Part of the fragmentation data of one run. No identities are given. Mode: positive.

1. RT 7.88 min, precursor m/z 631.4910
Peak m/z;INTENSITY %
295.146;5
309.205;4
431.313;42
432.318;14
503.423;4
504.411;3
631.491;100

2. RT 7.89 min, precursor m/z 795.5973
Peak m/z;INTENSITY %
595.417;34
596.423;12
597.419;2
795.595;100

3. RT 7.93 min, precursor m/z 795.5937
Peak m/z;INTENSITY %
382.302;7
595.421;32
596.414;8
597.432;5
795.595;100

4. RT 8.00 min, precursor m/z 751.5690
Peak m/z;INTENSITY %
551.390;50
552.395;14
553.392;3
751.567;100

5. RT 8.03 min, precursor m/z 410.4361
Peak m/z;INTENSITY %
410.436;100

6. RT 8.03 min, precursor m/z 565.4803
Peak m/z;INTENSITY %
364.358;13
365.357;7
562.408;3
563.390;2
565.481;100

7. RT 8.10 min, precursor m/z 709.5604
Peak m/z;INTENSITY %
509.380;3
706.530;4
707.496;12
709.561;100

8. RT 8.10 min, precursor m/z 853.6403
Peak m/z;INTENSITY %
653.463;17
654.472;5
851.084;2
853.637;100

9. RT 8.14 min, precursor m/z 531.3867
Peak m/z;INTENSITY %
347.290;5
529.378;3
531.387;100

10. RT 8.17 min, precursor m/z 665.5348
Peak m/z;INTENSITY %
226.219;3
465.359;6
495.270;5
662.541;8
663.396;4
663.470;40
665.536;100

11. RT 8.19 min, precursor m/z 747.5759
Peak m/z;INTENSITY %
263.197;12
267.157;29
281.209;11
463.377;5
507.367;49
508.370;15
545.377;6
559.472;4
744.049;6
744.843;4
745.187;5
745.570;16
745.634;28
747.577;100

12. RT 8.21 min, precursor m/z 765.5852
Peak m/z;INTENSITY %
565.407;36
566.411;11
567.423;5
568.404;2
762.047;3
762.547;2
762.587;2
765.583;100

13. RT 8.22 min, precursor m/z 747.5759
Peak m/z;INTENSITY %
263.198;8
267.159;23
268.156;4
281.214;6
282.205;4
421.331;11
507.363;50
508.368;15
509.375;5
545.374;10
559.478;4
745.561;36
745.631;35
747.575;100

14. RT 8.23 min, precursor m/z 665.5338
Peak m/z;INTENSITY %
463.380;5
464.382;10
465.359;12
466.350;5
478.404;12
479.397;7
505.410;5
551.329;5
662.542;100
663.463;66
663.543;43
665.533;42

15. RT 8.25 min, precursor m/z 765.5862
Peak m/z;INTENSITY %
565.408;38
566.412;10
567.416;3
762.042;2
762.546;2
763.036;1
765.587;100

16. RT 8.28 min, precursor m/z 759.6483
Peak m/z;INTENSITY %
269.136;2
463.378;5
464.388;1
565.408;2
573.492;2
717.591;3
756.599;2
757.643;1
759.649;100

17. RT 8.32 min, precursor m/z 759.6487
Peak m/z;INTENSITY %
181.085;3
463.372;10
759.647;100

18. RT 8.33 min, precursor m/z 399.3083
Peak m/z;INTENSITY %
209.077;4
399.308;100

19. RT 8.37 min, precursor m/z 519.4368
Peak m/z;INTENSITY %
299.061;5
401.242;3
517.370;100
517.460;3
519.438;4

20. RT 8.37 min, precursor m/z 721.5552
Peak m/z;INTENSITY %
169.158;4
251.122;9
321.201;4
322.205;4
349.232;6
365.197;10
519.364;8
520.370;10
521.385;17
523.396;9
524.405;4
551.324;4
719.544;100
721.551;42

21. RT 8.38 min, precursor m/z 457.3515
Peak m/z;INTENSITY %
181.080;5
197.072;3
209.081;4
455.337;3
457.349;100

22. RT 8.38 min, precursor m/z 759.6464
Peak m/z;INTENSITY %
463.368;4
464.380;2
717.609;4
756.454;9
756.957;2
757.458;7
757.656;3
757.952;3
759.649;100

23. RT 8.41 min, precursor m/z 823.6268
Peak m/z;INTENSITY %
197.079;1
209.076;1
221.116;1
623.448;26
624.453;9
625.465;2
626.455;1
819.616;1
820.086;2
820.599;2
821.071;1
821.606;1
823.628;100

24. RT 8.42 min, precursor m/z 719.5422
Peak m/z;INTENSITY %
169.158;4
251.126;3
307.188;9
337.237;5
405.301;6
406.307;3
451.301;4
452.301;2
519.365;12
520.372;9
521.383;5
549.416;6
717.558;2
719.546;100

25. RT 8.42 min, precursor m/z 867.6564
Peak m/z;INTENSITY %
227.204;16
667.484;28
668.483;14
865.557;10
865.635;31
867.658;100

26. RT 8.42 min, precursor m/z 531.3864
Peak m/z;INTENSITY %
207.191;2
289.272;9
330.316;2
331.319;11
332.322;4
529.280;2
529.374;3
531.387;100

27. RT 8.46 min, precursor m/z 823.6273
Peak m/z;INTENSITY %
623.451;31
624.454;17
820.588;4
823.627;100

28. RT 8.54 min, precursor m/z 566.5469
Peak m/z;INTENSITY %
366.373;100
367.376;18
384.385;31
385.384;5
566.553;11

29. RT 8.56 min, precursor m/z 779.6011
Peak m/z;INTENSITY %
579.424;41
580.428;13
581.424;4
591.495;2
777.666;3
779.603;100

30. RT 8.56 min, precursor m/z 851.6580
Peak m/z;INTENSITY %
848.599;4
849.107;4
849.605;5
851.658;100

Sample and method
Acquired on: maXis
Run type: standard
Method: LC-MS/MS, maXis Q-ToF, positive mode
Material: synthetic acyl ester mixture with fatty acid C12:0
Title: Synthetic mixtures of acyl esters
